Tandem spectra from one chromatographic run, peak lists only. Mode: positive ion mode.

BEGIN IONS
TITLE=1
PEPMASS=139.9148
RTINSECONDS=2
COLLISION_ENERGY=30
58.8934 890
70.0734 801
70.9215 999
135.1586 916
END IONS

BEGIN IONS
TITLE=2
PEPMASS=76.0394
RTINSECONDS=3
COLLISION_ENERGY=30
60.8872 510
76.0392 999
END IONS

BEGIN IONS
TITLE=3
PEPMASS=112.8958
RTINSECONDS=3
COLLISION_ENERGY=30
98.8668 450
112.8957 999
END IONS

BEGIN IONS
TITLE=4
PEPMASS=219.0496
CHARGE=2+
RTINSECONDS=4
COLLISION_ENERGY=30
53.0389 47
95.0492 238
105.0452 149
141.0007 779
219.0476 999
END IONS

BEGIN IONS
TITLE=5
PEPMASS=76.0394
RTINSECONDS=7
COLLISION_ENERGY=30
52.5663 958
56.2342 999
END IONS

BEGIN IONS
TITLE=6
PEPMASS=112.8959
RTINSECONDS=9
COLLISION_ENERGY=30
53.7198 473
54.7069 468
55.4663 471
70.0659 600
112.8959 999
END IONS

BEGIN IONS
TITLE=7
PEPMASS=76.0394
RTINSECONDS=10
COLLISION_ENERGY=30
66.3593 458
66.9870 454
76.0393 999
END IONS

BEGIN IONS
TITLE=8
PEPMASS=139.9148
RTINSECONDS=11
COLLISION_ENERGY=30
56.6278 911
79.3026 872
80.3814 920
102.9731 999
134.2621 876
END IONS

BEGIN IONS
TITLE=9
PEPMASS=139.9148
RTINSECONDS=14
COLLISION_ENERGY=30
50.8292 839
54.8929 705
55.1216 783
76.9995 999
78.4225 778
84.2426 851
END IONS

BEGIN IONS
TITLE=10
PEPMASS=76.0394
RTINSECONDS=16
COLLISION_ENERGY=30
50.3761 738
58.0653 999
59.7191 733
64.5210 728
71.5321 738
END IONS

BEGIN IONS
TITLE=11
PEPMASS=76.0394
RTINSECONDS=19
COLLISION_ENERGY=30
53.9735 786
65.3777 866
76.0394 999
END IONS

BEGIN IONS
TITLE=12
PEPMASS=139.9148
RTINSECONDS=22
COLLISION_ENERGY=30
61.8195 999
100.3142 898
112.2526 804
END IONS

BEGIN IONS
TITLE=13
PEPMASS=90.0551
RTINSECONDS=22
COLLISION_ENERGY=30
72.0810 999
END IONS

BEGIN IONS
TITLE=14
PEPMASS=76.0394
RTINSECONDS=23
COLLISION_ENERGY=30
56.2894 453
63.0653 482
76.0395 999
END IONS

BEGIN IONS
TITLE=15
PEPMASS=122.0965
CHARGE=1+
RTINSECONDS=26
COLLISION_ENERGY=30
79.0544 12
122.0965 999
END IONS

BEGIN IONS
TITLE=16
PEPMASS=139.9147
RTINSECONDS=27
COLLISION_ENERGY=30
57.8653 882
60.3340 999
68.5232 924
81.9229 885
118.5342 860
END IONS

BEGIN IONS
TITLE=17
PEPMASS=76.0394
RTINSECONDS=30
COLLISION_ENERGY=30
62.9036 543
76.0395 999
END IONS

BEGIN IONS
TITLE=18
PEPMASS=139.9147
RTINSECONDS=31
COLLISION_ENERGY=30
50.5045 901
56.6731 894
78.4217 999
80.5378 970
88.5088 982
91.5755 982
91.6142 999
116.6892 978
END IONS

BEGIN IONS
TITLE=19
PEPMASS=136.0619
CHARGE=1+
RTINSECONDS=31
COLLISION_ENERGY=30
109.8478 25
136.0620 999
END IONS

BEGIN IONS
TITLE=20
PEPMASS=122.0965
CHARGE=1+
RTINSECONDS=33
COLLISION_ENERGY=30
79.0541 10
122.0965 999
END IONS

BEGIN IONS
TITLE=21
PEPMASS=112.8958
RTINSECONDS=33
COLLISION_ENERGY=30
52.6803 452
105.2479 609
112.8958 999
END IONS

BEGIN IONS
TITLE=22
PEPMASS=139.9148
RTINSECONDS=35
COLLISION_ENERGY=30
50.3772 840
51.1784 876
62.6795 999
64.2985 829
74.8309 909
80.5782 861
83.1115 960
98.2406 866
134.8589 905
END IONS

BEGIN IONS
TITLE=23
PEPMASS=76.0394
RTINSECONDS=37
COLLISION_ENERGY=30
52.7152 560
76.0394 999
END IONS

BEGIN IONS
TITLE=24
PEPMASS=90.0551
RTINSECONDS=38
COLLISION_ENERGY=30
72.0810 999
90.0553 223
END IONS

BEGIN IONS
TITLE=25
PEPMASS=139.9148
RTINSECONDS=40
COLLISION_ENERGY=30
64.9562 797
86.5776 999
END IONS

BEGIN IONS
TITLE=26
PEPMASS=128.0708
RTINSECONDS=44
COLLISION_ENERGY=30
50.9995 150
82.0649 461
100.0756 165
128.0710 999
END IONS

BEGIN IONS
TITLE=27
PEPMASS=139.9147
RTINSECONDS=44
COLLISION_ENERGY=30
71.8926 800
93.0208 999
129.0180 891
END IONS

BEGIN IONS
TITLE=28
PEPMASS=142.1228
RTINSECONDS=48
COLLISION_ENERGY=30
70.0652 999
142.1226 826
END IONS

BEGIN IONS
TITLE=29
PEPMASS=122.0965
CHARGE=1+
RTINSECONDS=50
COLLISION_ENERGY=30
79.0543 6
122.0965 999
END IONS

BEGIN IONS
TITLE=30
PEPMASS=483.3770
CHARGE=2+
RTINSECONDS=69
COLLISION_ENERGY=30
67.8371 54
67.8705 48
71.0856 92
76.3812 52
80.0546 57
85.0053 51
85.1014 79
87.0447 66
89.0598 999
112.5602 45
117.0908 49
133.0859 586
153.9209 51
177.1136 191
217.8007 108
221.1385 111
249.3245 51
340.2101 81
END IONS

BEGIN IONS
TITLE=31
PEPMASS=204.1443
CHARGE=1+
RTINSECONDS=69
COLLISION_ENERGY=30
51.0340 10
51.0371 6
144.1039 132
204.1443 999
END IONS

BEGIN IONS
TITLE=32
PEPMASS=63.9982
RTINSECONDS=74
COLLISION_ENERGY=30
64.0101 999
END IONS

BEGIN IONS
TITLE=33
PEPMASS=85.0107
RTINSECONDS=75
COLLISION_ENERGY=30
57.0529 18
66.9225 13
67.0549 13
74.0633 13
85.0107 999
END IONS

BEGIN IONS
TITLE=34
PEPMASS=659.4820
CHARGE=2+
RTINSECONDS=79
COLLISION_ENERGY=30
97.1011 41
102.0675 112
117.0911 181
124.0804 78
131.0702 44
133.0860 999
155.0987 97
177.1125 464
199.1253 84
217.8135 76
221.1385 175
229.6517 77
341.3420 43
650.9683 44
END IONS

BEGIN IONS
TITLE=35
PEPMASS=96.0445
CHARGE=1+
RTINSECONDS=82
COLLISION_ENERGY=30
68.0497 37
96.0445 999
END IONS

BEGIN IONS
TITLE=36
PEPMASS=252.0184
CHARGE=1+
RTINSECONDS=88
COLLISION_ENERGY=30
84.0809 490
160.0250 495
188.0199 999
END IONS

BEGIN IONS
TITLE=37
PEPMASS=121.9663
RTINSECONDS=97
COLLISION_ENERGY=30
79.0543 999
81.0700 588
107.0724 903
119.0305 541
END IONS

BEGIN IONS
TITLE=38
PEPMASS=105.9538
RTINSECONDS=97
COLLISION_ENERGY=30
60.0447 166
64.9275 999
END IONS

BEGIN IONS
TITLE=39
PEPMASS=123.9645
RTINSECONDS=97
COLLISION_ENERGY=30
80.0496 103
81.0528 228
83.0604 999
85.9443 92
END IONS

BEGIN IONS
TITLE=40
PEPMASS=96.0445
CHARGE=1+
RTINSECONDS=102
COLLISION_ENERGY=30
78.0341 20
96.0445 999
END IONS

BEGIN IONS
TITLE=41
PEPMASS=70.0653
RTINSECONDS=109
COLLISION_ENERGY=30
68.0497 19
70.0653 999
END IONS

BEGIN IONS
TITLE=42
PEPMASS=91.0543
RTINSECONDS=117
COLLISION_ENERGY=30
65.0388 143
91.0544 999
END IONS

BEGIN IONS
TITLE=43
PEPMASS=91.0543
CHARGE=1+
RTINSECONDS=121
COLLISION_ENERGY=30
65.0388 174
91.0543 999
END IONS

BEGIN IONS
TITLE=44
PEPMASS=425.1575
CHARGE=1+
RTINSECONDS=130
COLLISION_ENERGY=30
164.0870 66
207.8262 69
425.1612 999
END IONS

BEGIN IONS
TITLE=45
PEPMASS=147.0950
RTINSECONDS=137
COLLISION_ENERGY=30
64.9274 85
69.0335 28
85.0761 82
89.0294 27
105.9538 31
123.9645 605
132.0717 48
147.0951 999
END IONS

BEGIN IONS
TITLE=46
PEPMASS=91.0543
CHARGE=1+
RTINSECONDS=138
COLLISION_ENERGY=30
65.0388 142
91.0543 999
END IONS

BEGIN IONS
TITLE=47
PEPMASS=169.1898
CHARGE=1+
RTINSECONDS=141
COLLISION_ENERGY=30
59.0494 87
101.0598 999
169.1898 695
END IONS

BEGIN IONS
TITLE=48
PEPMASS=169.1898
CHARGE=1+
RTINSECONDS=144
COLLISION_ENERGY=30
59.0494 91
101.0598 999
169.1898 713
END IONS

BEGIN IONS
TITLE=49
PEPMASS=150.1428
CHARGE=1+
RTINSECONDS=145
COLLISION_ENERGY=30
60.0810 84
91.0692 999
150.1427 280
END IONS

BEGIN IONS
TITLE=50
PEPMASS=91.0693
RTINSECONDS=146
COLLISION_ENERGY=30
65.0388 40
91.0692 999
END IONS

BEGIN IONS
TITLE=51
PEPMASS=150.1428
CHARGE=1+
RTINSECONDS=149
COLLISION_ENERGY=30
60.0811 87
91.0693 999
150.1428 299
END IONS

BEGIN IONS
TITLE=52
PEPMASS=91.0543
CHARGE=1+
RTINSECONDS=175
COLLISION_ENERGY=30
65.0388 147
91.0543 999
END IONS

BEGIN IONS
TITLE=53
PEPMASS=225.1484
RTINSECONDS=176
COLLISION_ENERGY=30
119.0493 163
147.0441 212
175.0391 664
192.0417 126
207.0653 999
END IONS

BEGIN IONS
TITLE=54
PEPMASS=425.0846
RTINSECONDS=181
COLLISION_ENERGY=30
184.0731 222
219.0821 92
219.1030 83
425.0870 999
END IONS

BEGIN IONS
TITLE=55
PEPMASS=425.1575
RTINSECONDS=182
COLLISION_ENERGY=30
184.0733 30
215.0271 7
367.1369 5
377.9001 5
425.1570 999
END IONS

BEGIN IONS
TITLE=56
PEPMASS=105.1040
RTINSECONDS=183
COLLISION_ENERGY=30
58.0655 55
59.0688 81
60.0811 669
61.0844 999
END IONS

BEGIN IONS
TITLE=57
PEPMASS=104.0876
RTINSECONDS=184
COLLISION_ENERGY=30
58.0655 89
60.0811 999
END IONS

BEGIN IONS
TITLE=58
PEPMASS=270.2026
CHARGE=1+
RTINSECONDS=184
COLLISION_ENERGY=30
104.1069 999
END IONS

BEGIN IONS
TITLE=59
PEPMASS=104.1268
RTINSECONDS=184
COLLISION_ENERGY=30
58.0654 101
60.0811 999
END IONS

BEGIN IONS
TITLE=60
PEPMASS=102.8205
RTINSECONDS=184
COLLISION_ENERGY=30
52.9236 866
60.9370 999
71.9311 873
END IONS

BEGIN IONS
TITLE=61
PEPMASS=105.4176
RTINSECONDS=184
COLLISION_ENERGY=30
58.0655 70
59.0688 79
60.0811 725
61.0844 999
END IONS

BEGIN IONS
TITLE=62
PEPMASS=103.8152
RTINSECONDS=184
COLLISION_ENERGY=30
58.0654 89
60.0811 999
END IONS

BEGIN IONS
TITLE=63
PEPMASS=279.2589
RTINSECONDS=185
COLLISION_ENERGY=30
104.1071 933
113.1635 999
END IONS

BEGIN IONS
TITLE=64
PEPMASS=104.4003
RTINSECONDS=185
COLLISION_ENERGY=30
58.0654 91
60.0811 999
END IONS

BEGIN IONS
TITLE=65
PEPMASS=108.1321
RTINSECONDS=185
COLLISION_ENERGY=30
58.0655 19
60.0811 94
61.0873 64
108.1321 999
END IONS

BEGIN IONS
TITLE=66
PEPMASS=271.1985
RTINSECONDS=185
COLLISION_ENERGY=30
104.1071 999
105.1105 815
END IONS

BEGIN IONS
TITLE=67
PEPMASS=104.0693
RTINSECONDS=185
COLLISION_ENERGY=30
58.0654 95
60.0810 999
END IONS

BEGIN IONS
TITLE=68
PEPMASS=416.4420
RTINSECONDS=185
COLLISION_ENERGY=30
64.2483 139
83.4300 118
87.9228 113
98.1390 115
108.4521 117
166.5955 126
190.9216 117
213.6667 999
357.5786 133
373.4770 150
END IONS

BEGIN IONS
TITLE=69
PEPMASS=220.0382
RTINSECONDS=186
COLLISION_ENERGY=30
95.0494 473
141.0006 999
142.0036 700
201.2123 386
END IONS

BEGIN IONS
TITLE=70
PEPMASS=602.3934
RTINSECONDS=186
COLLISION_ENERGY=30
104.1071 999
270.2033 40
END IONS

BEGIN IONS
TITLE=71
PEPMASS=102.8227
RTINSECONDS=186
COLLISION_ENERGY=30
50.3463 999
65.9627 849
END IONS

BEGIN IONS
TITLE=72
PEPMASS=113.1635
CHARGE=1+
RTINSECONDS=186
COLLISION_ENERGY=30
66.1156 15
69.1374 246
113.1635 999
END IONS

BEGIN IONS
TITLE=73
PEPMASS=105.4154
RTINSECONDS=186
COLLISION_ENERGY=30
58.0654 45
59.0688 88
60.0811 702
61.0844 999
END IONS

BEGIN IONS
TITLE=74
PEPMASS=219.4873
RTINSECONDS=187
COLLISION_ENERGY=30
53.0390 211
95.0493 609
105.0454 335
141.0005 999
END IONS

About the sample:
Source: Arabidopsis thaliana
Acquired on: Thermo Q Exactive HF hybrid Orbitrap
Sample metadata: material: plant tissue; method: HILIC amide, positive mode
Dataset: Arabidopsis Nit1 knockout metabolomics
